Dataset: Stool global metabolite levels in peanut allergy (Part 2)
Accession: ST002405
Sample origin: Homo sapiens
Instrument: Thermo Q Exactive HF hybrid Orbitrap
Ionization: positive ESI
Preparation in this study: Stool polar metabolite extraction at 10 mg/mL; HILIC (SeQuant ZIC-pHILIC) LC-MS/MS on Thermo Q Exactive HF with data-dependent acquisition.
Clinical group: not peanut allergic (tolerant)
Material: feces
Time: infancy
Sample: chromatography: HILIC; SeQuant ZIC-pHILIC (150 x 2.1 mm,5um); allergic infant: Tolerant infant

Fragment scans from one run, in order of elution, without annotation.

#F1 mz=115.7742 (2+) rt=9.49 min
70.0660=100

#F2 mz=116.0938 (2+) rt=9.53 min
70.0659=100

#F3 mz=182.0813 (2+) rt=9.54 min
91.0548=44,95.0497=20,119.0494=21,123.0443=27,136.0759=100,147.0442=14,165.0548=74,182.0809=11

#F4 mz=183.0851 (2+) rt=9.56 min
91.0549=14,92.0582=39,95.0498=8,96.0531=13,120.0528=21,123.0447=8,124.0477=24,136.0759=14,137.0794=100,148.0476=16,166.0582=81,183.0847=14

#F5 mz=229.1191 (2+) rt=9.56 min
70.0660=100,132.0658=15,142.0863=6,229.1187=46

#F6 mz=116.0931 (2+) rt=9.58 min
70.0660=100

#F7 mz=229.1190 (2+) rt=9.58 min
70.0659=100,132.0656=17,142.0863=8,229.1185=50

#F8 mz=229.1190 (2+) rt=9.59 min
70.0659=100,132.0658=16,142.0863=7,229.1186=47

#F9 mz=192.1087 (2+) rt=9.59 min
98.0783=50,101.0698=19,114.0729=4,127.0762=20,130.0677=28,145.0996=100,156.0746=13,174.0851=77,192.1082=15

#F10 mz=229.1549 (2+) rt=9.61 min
58.0661=4,70.0660=86,132.0658=12,142.0865=7,229.1550=100

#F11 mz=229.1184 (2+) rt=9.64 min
58.0660=4,70.0659=100,132.0656=13,142.0864=9,229.1183=41

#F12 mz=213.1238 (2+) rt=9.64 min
70.0659=100,116.0710=20,213.1231=63

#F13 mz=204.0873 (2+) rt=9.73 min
68.0504=5,69.0343=5,70.0661=4,84.0450=12,96.0450=18,97.0292=5,98.0606=9,101.0797=5,112.0761=9,126.0553=32,138.0551=100,140.0707=25,144.0657=30,158.0815=12,168.0655=22,186.0762=30,204.0871=16

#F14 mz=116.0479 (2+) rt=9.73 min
70.0660=100

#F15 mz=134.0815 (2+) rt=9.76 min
70.0660=25,88.0764=100,116.0709=6,134.0814=15

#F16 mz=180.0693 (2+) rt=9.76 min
56.0504=14,58.9960=8,76.0223=6,77.0064=92,88.0222=5,94.0327=100,134.0275=10,134.0640=5,162.0758=8,163.0425=8,180.0691=27

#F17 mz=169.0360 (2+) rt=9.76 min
55.0300=2,69.0091=2,70.0407=5,74.7901=1,74.8417=1,77.7694=1,78.1328=1,81.6208=1,85.3694=1,85.3971=1,93.7231=1,96.0198=5,98.0352=3,98.3196=1,124.0142=1,126.0301=7,134.0602=3,141.0408=11,152.0093=6,152.0707=9,169.0358=100,181.2542=1

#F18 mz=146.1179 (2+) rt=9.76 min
60.0817=26,82.0657=3,87.0448=47,100.0761=18,146.1177=100

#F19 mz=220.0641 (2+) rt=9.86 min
53.0395=4,55.0551=5,70.0659=5,75.0272=7,87.0270=49,88.0400=83,100.0398=12,115.0216=16,133.0320=15,146.0450=29,174.0586=100,202.1074=8,220.0639=64

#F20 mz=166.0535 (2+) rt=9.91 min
56.0504=33,74.0244=100,75.0270=26,102.0555=16,120.0809=15,149.0269=17,166.0534=28

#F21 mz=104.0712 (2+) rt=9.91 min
58.0660=100,70.6877=4,85.3396=4,86.0606=13,87.0446=5,104.0710=29

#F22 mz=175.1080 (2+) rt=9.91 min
70.0660=100,112.0761=96,116.0710=12,129.1025=12,175.1078=28

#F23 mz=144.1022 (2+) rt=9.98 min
58.0660=49,59.0738=19,98.0605=2,144.1020=100

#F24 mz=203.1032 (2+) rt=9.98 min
70.0660=100,86.0606=6,100.0765=7,132.0657=12,203.1028=45

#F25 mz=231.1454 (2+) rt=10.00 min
57.0345=2,60.0566=3,70.0660=31,71.0500=3,72.0817=3,74.0608=2,112.0872=4,113.0712=4,115.0869=5,116.0711=5,158.0927=7,171.1129=7,172.0970=15,175.1193=7,213.1350=2,214.1189=14,231.1454=100

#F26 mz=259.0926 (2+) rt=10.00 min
81.0455=44,127.0505=100,259.0929=10

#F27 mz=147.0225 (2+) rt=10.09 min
58.9959=8,60.0817=16,61.0851=11,87.0447=25,88.0480=31,101.0173=100,123.9642=7,147.0223=54

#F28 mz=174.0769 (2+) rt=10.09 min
55.0551=16,82.0659=30,114.0549=6,128.0709=100,174.0760=27

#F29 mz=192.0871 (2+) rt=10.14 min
82.0659=21,84.0451=24,100.0763=7,118.0657=7,128.0709=33,146.0603=100,146.0809=73,156.0655=40,174.0749=11,192.0869=70

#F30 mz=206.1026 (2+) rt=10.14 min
56.0505=5,60.0454=3,62.0611=3,64.4103=2,69.0346=2,70.0660=2,74.0608=11,79.0415=2,86.0607=24,87.0448=13,97.0292=6,98.0605=10,103.0394=2,104.0709=9,120.0659=2,126.0554=2,128.0708=13,146.0816=10,158.0813=11,170.0813=13,188.0920=31,206.1029=100

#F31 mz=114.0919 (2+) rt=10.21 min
68.0504=3,69.0708=6,72.7536=1,72.8236=1,72.8867=1,72.8908=2,76.0247=1,79.0551=7,79.3415=1,79.3647=1,79.3693=1,82.9052=1,82.9352=1,86.0718=2,86.7465=1,86.7521=1,86.7921=1,95.1369=1,96.0815=5,107.8717=1,114.0918=100,132.1799=1

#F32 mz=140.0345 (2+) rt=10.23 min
94.0293=3,112.0397=69,140.0343=100

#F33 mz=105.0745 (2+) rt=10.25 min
58.0660=43,59.0694=100

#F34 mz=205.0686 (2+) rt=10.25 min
77.9317=2,78.7864=2,78.7987=2,84.0450=3,84.0814=6,85.0485=6,85.0845=2,86.1131=2,86.3498=2,99.1295=2,99.3939=2,115.0582=2,130.0502=3,131.0537=9,131.1089=2,147.7364=2,148.0621=2,149.0641=2,152.8326=2,159.0847=7,188.0713=3,205.0684=100

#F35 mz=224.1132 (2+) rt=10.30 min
56.0504=8,62.0609=5,74.0609=14,86.0607=20,97.0292=4,158.0812=11,188.0919=38,206.1025=100,224.1133=15

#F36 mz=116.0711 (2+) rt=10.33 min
70.0660=100,116.0710=28

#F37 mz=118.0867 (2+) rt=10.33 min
55.0551=12,58.0661=7,69.0343=8,72.0816=100,87.0448=46,100.0763=19,118.0867=61

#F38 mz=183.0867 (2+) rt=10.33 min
55.0553=4,57.0345=14,61.0293=10,69.0343=100,71.0499=4,73.0290=5,81.0343=7,83.0499=30,85.0291=25,87.0446=13,99.0449=17,103.0397=9,111.0446=32,129.0550=37,147.0652=14

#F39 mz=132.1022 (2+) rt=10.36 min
68.0503=12,86.0607=100,86.0971=81,107.8752=4,114.0553=26

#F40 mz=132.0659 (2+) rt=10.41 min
68.0503=9,86.0607=100,86.0969=63,114.0555=34,132.0657=35

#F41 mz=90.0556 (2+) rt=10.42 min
55.7631=8,58.5860=7,65.2420=7,71.6858=8,71.7381=8,72.0816=100,73.0849=36,77.8162=8,77.8220=8,77.9403=9,78.0382=11,78.0492=11,78.0720=10,78.0884=10,78.1304=10,78.2072=11,81.5825=9,81.6004=11,85.3489=10,85.3964=10,90.0556=95,103.2665=9

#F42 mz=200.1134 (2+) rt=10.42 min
57.0346=11,61.0293=10,64.4086=9,69.0343=100,75.5199=8,77.9333=9,78.8857=8,82.3915=9,82.4305=8,83.0501=23,85.0293=13,86.1963=8,86.2249=8,87.0448=9,99.0451=11,107.8656=8,111.0448=14,129.0548=86,147.0653=48,152.7989=10,165.0764=42,183.0866=79

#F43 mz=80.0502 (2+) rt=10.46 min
53.0395=2,80.0503=100

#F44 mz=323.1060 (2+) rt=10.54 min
69.0456=8,87.0270=5,107.0497=40,114.0376=8,126.0375=4,128.0532=3,174.0582=3,189.0694=71,191.0818=5,229.0644=5,277.1011=5,305.0957=7,323.1061=100

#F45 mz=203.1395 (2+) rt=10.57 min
84.0815=100,98.0970=8,129.1025=27,130.0865=50,132.0656=14,140.1070=11,143.1182=6,147.1129=9,167.1184=4,185.1283=7,203.1393=76

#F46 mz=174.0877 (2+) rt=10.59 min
60.0566=5,68.0503=7,70.0659=57,71.0499=10,114.0553=100,174.0876=49

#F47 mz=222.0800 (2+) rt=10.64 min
55.0550=4,87.0271=45,90.0557=100,115.0215=25,133.0319=17,176.0924=4,186.0764=4,204.0874=4,222.0772=24

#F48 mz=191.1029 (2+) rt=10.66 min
56.0505=7,62.0609=100,84.0451=74,128.0709=40,130.0502=22,173.0923=18,174.0762=63,191.1026=35

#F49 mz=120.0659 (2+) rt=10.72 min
56.0504=53,74.0609=100,102.0556=23,120.0660=14

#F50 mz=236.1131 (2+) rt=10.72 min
69.0345=4,86.0606=8,86.0971=14,87.0447=10,87.1003=9,97.0290=7,98.0606=5,182.0812=13,200.0918=17,218.1025=100,236.1130=30

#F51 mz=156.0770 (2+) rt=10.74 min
82.0532=4,83.0611=15,93.0453=10,95.0609=7,110.0717=100,156.0769=36

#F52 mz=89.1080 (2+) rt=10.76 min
72.0816=100

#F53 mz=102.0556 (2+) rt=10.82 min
56.0504=100,84.0452=10,102.0555=16

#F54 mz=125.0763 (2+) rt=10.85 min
60.0575=60,78.0679=100,107.0660=26,125.0768=10

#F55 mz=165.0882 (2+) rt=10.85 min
88.0608=5,89.0685=17,100.0561=10,102.0718=6,118.0795=100,165.0882=45

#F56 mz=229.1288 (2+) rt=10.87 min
70.0660=100,114.0666=19,116.0708=6,132.0658=17

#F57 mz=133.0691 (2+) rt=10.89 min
68.0503=11,69.0473=5,69.0537=40,86.0608=24,87.0640=100,90.0556=19,91.0588=32,133.0694=67

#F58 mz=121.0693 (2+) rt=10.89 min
56.0504=23,57.0537=59,74.0608=35,75.0581=13,75.0641=100,86.3513=4,103.0590=32,107.8697=4,121.0689=5,131.7952=4

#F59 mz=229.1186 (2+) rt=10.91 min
70.0660=100,114.0666=23,116.0709=8,132.0657=19,229.1171=49

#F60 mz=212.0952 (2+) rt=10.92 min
58.0660=5,59.0501=1,72.0816=4,88.0762=2,90.0919=3,123.0113=3,168.0692=1,212.0953=100

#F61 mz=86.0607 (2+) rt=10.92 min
58.0660=27,68.0503=100,86.0608=87

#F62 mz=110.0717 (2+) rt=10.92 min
56.0504=10,81.0455=4,82.0534=3,83.0611=50,93.0453=32,110.0717=100

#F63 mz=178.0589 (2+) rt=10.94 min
68.0502=1,69.0343=1,75.2108=1,77.9391=1,78.4880=1,78.5117=1,78.5167=1,78.5510=2,81.9852=1,82.0287=1,82.0777=1,82.0824=1,82.1671=1,85.8129=1,85.8521=1,89.8447=1,96.2213=1,114.0551=2,132.0655=4,133.0374=11,160.0608=7,178.0586=100
